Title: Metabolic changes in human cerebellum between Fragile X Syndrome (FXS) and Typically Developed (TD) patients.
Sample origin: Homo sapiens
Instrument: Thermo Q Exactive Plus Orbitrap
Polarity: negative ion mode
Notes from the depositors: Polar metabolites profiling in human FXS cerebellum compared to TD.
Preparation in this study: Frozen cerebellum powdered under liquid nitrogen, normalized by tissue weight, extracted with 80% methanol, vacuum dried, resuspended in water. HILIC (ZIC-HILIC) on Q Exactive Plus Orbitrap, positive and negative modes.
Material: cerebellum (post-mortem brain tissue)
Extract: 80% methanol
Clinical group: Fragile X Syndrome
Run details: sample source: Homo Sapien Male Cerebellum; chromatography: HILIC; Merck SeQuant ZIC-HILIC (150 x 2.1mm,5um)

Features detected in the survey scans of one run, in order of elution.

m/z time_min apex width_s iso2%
94.992 0.99 1.8e4 9 -
228.089 1.00 2.6e4 6 -
230.104 1.00 1.9e4 12 -
91.029 1.02 1.7e5 13 -
131.035 1.02 1.5e5 6 -
130.040 1.02 1.3e5 7 -
105.045 1.02 1.3e5 6 -
118.040 1.02 1.2e5 6 -
186.078 1.02 1.1e5 6 -
133.051 1.02 1.0e5 6 -
121.051 1.02 9.9e4 12 -
175.062 1.02 9.5e4 6 -
159.067 1.02 9.4e4 6 -
147.067 1.02 8.9e4 6 -
124.050 1.02 8.6e4 6 -
146.071 1.02 6.7e4 6 -
173.082 1.02 6.2e4 9 -
144.056 1.02 6.1e4 7 -
187.062 1.02 5.2e4 6 -
177.077 1.02 5.0e4 6 -
146.035 1.02 4.8e4 6 -
108.055 1.02 4.5e4 6 -
173.046 1.02 4.5e4 6 -
213.089 1.02 4.0e4 6 -
134.071 1.02 3.9e4 6 -
165.077 1.02 3.7e4 7 -
190.073 1.02 3.6e4 6 -
164.045 1.02 3.5e4 6 -
132.019 1.02 3.0e4 6 -
164.082 1.02 2.7e4 12 -
97.028 1.02 2.7e4 20 -
243.100 1.02 2.6e4 7 -
226.073 1.02 2.5e4 4 -
94.029 1.02 2.4e4 45 -
255.100 1.02 2.3e4 5 -
137.939 1.02 2.2e4 37 -
124.000 1.02 2.0e4 22 -
242.104 1.02 1.9e4 13 -
227.105 1.02 1.8e4 6 -
240.089 1.02 1.7e4 3 -
